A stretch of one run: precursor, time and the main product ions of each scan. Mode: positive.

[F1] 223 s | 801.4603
strong (>30%): 169.112 183.129 211.126 338.126 342.230 409.202 437.198 550.284
medium (5-30%): 70.032 86.066 170.116 197.110 212.129 245.172 310.201 339.129 343.234 367.227 410.205 438.201 461.266 551.288 607.308 608.310 681.419 681.921 711.395 799.483

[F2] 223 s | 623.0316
strong (>30%): 477.985 540.004 558.015 623.032
medium (5-30%): 287.935 289.931 331.944 351.952 373.956 393.964 413.971 415.967 455.984 457.979 475.990 541.007
weak (<5%): 125.966 269.924 290.915 291.926 311.937 329.947 352.936 353.946 478.983

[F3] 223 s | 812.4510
strong (>30%): 812.450
medium (5-30%): 189.067 360.182 437.198 755.907 756.408 756.912
weak (<5%): 70.032 86.066 120.056 129.078 169.113 171.053 183.130 197.110 211.126 229.139 245.110 263.124 338.125 342.233 343.235 409.203 550.282 607.315 692.417 692.912 782.403

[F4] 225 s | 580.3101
strong (>30%): 70.032 86.066 118.060 169.113 231.154 424.208
medium (5-30%): 167.061 183.129 195.058 197.110 213.070 241.066 263.125 338.127 424.877 478.230 499.240 500.283

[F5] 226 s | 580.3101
strong (>30%): 70.032 86.066 169.112 231.154 424.207
medium (5-30%): 72.048 84.013 118.060 167.061 195.058 197.109 213.069 241.068 263.125 338.126 478.229 500.284

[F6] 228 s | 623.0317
strong (>30%): 477.985 540.003 558.015 623.031
medium (5-30%): 289.931 331.944 351.950 393.963 413.971 415.967 455.982 457.978 475.989 541.005
weak (<5%): 125.966 269.923 287.935 290.915 291.927 309.940 353.947 373.955 395.958 478.984 559.017

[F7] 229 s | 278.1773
strong (>30%): 91.024 105.042 117.043 155.063 178.057 179.065 191.066 203.067 204.075 205.083 218.092 233.116
medium (5-30%): 84.050 103.026 115.028 118.047 129.045 141.046 190.059 192.072 193.081 206.087 217.084 219.095 231.101 234.121 278.177
weak (<5%): 153.047

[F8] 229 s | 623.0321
strong (>30%): 477.986 540.003 558.015 623.032
medium (5-30%): 289.931 331.944 351.952 353.947 393.964 413.971 415.966 455.984 457.978 475.990 541.006
weak (<5%): 125.966 269.924 287.935 290.914 291.928 333.940 352.936 373.956 395.958 478.980

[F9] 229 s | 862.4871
strong (>30%): 862.486
medium (5-30%): 169.112 409.201 437.194 812.450 858.928 859.428 859.931
weak (<5%): 86.066 120.054 171.055 211.127 231.155 263.127 338.125 381.206 410.203 438.202 508.276 550.284 728.363 741.944 742.439 755.387 812.945 813.458 858.424 860.422

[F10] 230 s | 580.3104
strong (>30%): 70.033 86.066 169.112 263.126
medium (5-30%): 110.044 115.061 118.060 120.054 129.077 166.065 167.059 183.127 197.109 209.074 217.116 226.139 231.152 239.123 241.068 264.129 266.145 326.158 424.207 457.727 489.240 500.283 526.245 576.278

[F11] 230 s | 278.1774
strong (>30%): 91.024 105.042 117.043 155.063 179.065 191.066 203.067 204.074 205.083 218.092 233.116
medium (5-30%): 84.050 103.026 115.027 129.045 141.046 153.047 178.058 190.058 192.072 193.081 206.086 217.084 219.096 231.100 234.119 278.177
weak (<5%): 118.047

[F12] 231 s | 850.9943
strong (>30%): 169.113 211.126 231.154 338.124 409.202 437.197 441.301 550.285
medium (5-30%): 70.032 86.067 170.116 183.130 197.110 232.158 324.218 339.129 410.204 438.200 442.303 461.267 551.290 607.309 615.872 630.843 631.344 731.459 735.909 736.414

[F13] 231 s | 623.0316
strong (>30%): 477.985 540.004 558.015 623.032
medium (5-30%): 287.935 289.932 331.944 351.951 393.963 413.971 415.966 455.983 457.978 475.990 541.006
weak (<5%): 269.923 290.915 291.927 311.937 329.947 333.940 353.946 373.956 395.959 478.983

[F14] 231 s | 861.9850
strong (>30%): 861.987
medium (5-30%): 169.112 189.069 231.157 409.202 437.199 858.926 859.430
weak (<5%): 70.032 86.066 120.053 183.129 211.127 263.125 324.214 338.122 410.204 438.195 441.297 508.276 550.282 741.951 812.447 812.950 813.463 858.431 859.935 860.441

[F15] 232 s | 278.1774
strong (>30%): 91.024 105.042 117.043 155.063 179.065 191.066 203.067 204.075 205.083 218.092 233.116
medium (5-30%): 84.050 103.026 115.027 129.045 141.046 178.058 190.060 192.073 193.081 206.087 217.084 219.095 234.121 278.177
weak (<5%): 118.047 153.048 202.060

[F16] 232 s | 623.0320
strong (>30%): 477.985 540.004 558.015 623.031
medium (5-30%): 289.930 331.944 351.951 353.947 393.963 413.971 415.966 455.983 457.980 475.990 541.008
weak (<5%): 125.966 269.924 287.934 290.916 291.927 311.938 329.948 333.939 373.957 395.960 478.978

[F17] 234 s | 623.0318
strong (>30%): 477.985 540.004 558.015 623.031
medium (5-30%): 289.931 290.915 331.944 333.940 351.951 353.947 393.963 413.970 415.966 455.983 457.979 475.990 541.007
weak (<5%): 245.923 269.924 274.919 287.933 291.927 309.941 311.936 329.948 373.956 395.960 478.986

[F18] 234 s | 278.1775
strong (>30%): 91.025 105.041 117.043 155.063 178.057 179.065 191.066 204.074 205.083 218.092 233.116
medium (5-30%): 84.050 103.026 115.027 129.045 141.046 153.048 192.072 193.080 203.068 206.085 217.083 219.095 234.120 278.178
weak (<5%): 106.046 156.068 180.066

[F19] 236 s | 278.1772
strong (>30%): 91.024 105.042 117.044 155.062 191.066 205.083 218.091 233.116
medium (5-30%): 84.050 98.948 103.026 106.045 115.026 129.045 141.046 153.047 178.056 179.065 190.060 192.071 193.082 203.067 204.075 206.087 207.097 217.083 219.096 278.176

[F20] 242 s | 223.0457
strong (>30%): 190.981 207.014 208.994
medium (5-30%): 118.972 151.000 169.015 191.983 192.980 196.958 208.013 209.995 210.990
weak (<5%): 73.013 107.021 110.044 116.958 136.983 148.991 162.946 164.963 170.991 176.965 178.981 180.963 189.002 194.979 198.971 214.968

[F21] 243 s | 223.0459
strong (>30%): 190.981 207.015 208.994
medium (5-30%): 73.013 130.976 132.988 150.999 169.013 170.993 191.982 192.976 196.956 208.012 209.994 210.992 214.971
weak (<5%): 91.026 98.946 148.991 149.021 164.964 171.013 178.981 180.960 189.002 194.979 198.971 206.990

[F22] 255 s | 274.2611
strong (>30%): 274.260
medium (5-30%): 88.045 106.058 256.250
weak (<5%): 70.032 98.947 102.063 212.220 230.232 257.247

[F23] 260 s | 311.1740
strong (>30%): 209.099
medium (5-30%): 111.017 125.035 153.032 181.103 191.087 210.106 237.095
weak (<5%): 97.964 107.019 109.001 110.045 117.041 130.977 135.018 148.986 154.034 163.018 163.090 177.074 181.032 192.087 219.084

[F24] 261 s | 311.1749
strong (>30%): 209.100
medium (5-30%): 111.016 125.036 153.032 181.101 191.087 210.102 237.097 263.150 295.048
weak (<5%): 83.018 84.013 105.041 110.046 139.051 148.986 192.088 219.084 309.116

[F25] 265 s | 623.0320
strong (>30%): 477.985 540.004 558.015 623.032
medium (5-30%): 269.924 287.935 289.930 290.915 291.926 331.944 333.939 351.951 353.947 373.957 393.964 395.960 413.970 415.967 455.983 457.979 475.990 541.006
weak (<5%): 247.917 309.940 329.949 391.968 411.974 478.984

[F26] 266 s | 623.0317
strong (>30%): 477.985 540.004 558.015 623.031
medium (5-30%): 269.924 287.935 289.932 290.915 329.947 331.944 351.951 353.946 373.956 393.963 413.971 415.967 455.982 457.978 475.989 541.006
weak (<5%): 125.965 291.926 309.939 311.936 333.939 391.968 395.958 478.985

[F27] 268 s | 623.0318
strong (>30%): 477.986 540.004 558.014 623.031
medium (5-30%): 269.924 289.931 331.944 351.951 353.946 373.956 393.964 395.959 413.970 415.968 455.982 457.978 475.989 541.006
weak (<5%): 125.966 247.919 287.935 290.915 291.926 309.941 311.936 329.949 333.940 349.955

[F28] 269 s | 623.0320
strong (>30%): 477.985 540.003 558.015 623.031
medium (5-30%): 269.924 287.935 289.931 331.943 333.939 351.950 353.946 393.963 413.970 415.966 455.983 457.978 475.990 541.006
weak (<5%): 125.966 245.921 290.916 291.926 311.935 329.948 373.956 395.959 478.984 559.018

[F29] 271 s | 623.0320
strong (>30%): 477.985 540.004 558.015 623.031
medium (5-30%): 269.923 289.931 291.927 331.944 351.952 353.947 393.964 413.971 415.967 455.982 457.978 475.990 541.006
weak (<5%): 125.966 287.935 290.915 309.941 311.937 329.948 333.940 349.955 373.957 395.959 478.983

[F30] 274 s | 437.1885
strong (>30%): 437.188
medium (5-30%): 397.174
weak (<5%): 70.032 110.045 119.058 120.060 129.079 130.976 148.990 152.043 197.112 303.110 375.189 398.178 399.171 415.183 416.184

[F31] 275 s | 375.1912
strong (>30%): 343.164 358.188 375.191
medium (5-30%): 179.032 211.061 302.123 319.124 344.166 359.190 360.188
weak (<5%): 126.996 130.977 138.998 148.988 149.072 150.999 154.993 194.057 195.065 197.044 212.067 213.061 263.059 287.097 303.126 315.129 320.128 345.163

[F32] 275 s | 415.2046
strong (>30%): 119.059
medium (5-30%): 107.057 120.062 135.057
weak (<5%): 91.023 117.043 130.976 133.037 179.057 228.013

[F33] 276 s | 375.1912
strong (>30%): 343.163 358.188 375.191
medium (5-30%): 154.993 179.032 211.061 302.123 319.125 344.166 359.191 360.186
weak (<5%): 126.996 130.977 138.997 150.997 153.013 162.082 180.035 194.058 195.065 212.065 259.065 287.097 303.125 315.131 320.130 345.162 361.189

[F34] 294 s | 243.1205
strong (>30%): 98.947 116.959
medium (5-30%): 70.032 71.919 120.053 134.974 154.052 243.121
weak (<5%): 124.060

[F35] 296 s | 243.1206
strong (>30%): 98.946 154.051
medium (5-30%): 103.025 116.959 120.055 124.062 134.972 172.089 190.936
weak (<5%): 176.986

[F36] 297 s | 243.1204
strong (>30%): 98.947 116.959
medium (5-30%): 98.031 103.026 120.055 124.063 152.987 154.052 243.119

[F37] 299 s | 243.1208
strong (>30%): 98.947 116.959
medium (5-30%): 70.031 98.030 120.054 124.062 134.971 153.043 154.051
weak (<5%): 199.103

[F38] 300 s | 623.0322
strong (>30%): 477.986 540.004 558.016 623.032
medium (5-30%): 287.935 289.932 291.927 331.943 351.951 353.947 373.956 393.963 413.972 415.966 455.984 457.979 475.990 541.007
weak (<5%): 125.966 247.918 269.924 290.916 311.937 333.939 349.955 395.960 411.975 559.017

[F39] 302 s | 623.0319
strong (>30%): 477.985 540.004 558.015 623.031
medium (5-30%): 269.924 287.935 289.931 290.917 331.943 351.952 373.956 393.963 413.971 415.966 455.983 457.980 475.989 541.006
weak (<5%): 125.966 274.921 291.927 311.936 329.948 333.941 353.947 395.958 416.951 478.984

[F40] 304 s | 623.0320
strong (>30%): 477.985 540.004 558.014 623.032
medium (5-30%): 125.966 269.924 289.931 290.916 291.927 329.948 331.944 351.951 353.946 373.956 393.963 413.971 415.966 455.982 457.980 475.990 541.006
weak (<5%): 245.923 287.934 333.942 391.967 395.960 416.952 478.984

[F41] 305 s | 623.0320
strong (>30%): 477.985 540.004 558.015 623.032
medium (5-30%): 289.931 331.944 351.950 353.946 373.957 393.964 413.970 415.967 455.983 457.977 475.990 541.006
weak (<5%): 125.966 269.924 287.936 290.916 291.927 311.937 329.947 333.940 349.955 391.969 395.961 478.985

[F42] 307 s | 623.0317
strong (>30%): 477.985 540.004 558.016 623.032
medium (5-30%): 269.925 287.936 289.931 290.915 329.948 331.944 333.940 351.951 353.948 373.957 393.964 413.971 415.966 455.983 457.978 475.990 541.006
weak (<5%): 125.966 267.929 274.918 291.928 311.937 395.960 478.985

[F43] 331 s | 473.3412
strong (>30%): 473.341
medium (5-30%): 104.964 251.031 363.165
weak (<5%): 305.144 307.099

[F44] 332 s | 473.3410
strong (>30%): 473.342
medium (5-30%): 251.033 307.101 363.164
weak (<5%): 308.101

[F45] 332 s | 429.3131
strong (>30%): 429.312
medium (5-30%): 309.269 311.279

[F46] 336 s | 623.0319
strong (>30%): 477.986 540.004 558.016 623.031
medium (5-30%): 287.936 289.932 290.916 331.945 351.951 393.964 413.970 415.967 455.984 457.980 475.991 541.008
weak (<5%): 125.966 269.925 274.919 291.926 311.938 329.949 333.941 352.937 373.957 391.969 395.959 559.019

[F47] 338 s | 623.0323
strong (>30%): 477.985 540.004 558.015 623.032
medium (5-30%): 125.966 269.924 289.931 290.916 291.928 331.944 333.940 351.952 353.948 393.964 395.960 413.970 415.965 455.982 457.980 475.990 541.009
weak (<5%): 245.922 287.935 311.936 329.946 373.957 391.968 478.983

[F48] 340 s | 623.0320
strong (>30%): 477.986 540.004 558.014 623.031
medium (5-30%): 125.966 269.924 289.930 290.917 291.926 329.949 331.945 351.951 353.947 393.964 395.960 413.971 415.966 455.982 457.979 475.990 541.006
weak (<5%): 204.956 245.922 287.935 333.940 373.957 478.987 559.020

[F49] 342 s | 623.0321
strong (>30%): 477.986 540.004 558.015 623.032
medium (5-30%): 289.931 331.944 351.952 353.945 393.964 395.959 413.970 415.966 455.983 457.979 475.990 541.006 619.437 620.444
weak (<5%): 125.966 269.923 287.935 290.914 291.928 333.939 391.967 478.984

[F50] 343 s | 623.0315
strong (>30%): 477.986 540.004 558.016 623.032
medium (5-30%): 269.924 289.929 290.915 291.927 331.943 333.939 351.951 373.956 393.964 395.959 413.970 415.966 455.984 457.978 475.991 541.006 620.443
weak (<5%): 125.966 287.936 311.937 329.948 353.945 478.984 619.441

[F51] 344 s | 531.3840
strong (>30%): 531.385
medium (5-30%): 307.098 311.284 363.162
weak (<5%): 251.033 308.099 312.284 349.175 364.173 419.232

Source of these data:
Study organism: Skin microbe isolates
Instrument: impact HD
Study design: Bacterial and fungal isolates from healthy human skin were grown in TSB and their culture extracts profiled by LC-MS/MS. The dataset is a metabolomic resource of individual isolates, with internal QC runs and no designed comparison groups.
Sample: material: culture extract of skin isolate; extract: SPE HLB, 100% MeOH elution; setting: human skin isolate; medium: TSB
Data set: Human Skin Microbiome Isolates
Keywords: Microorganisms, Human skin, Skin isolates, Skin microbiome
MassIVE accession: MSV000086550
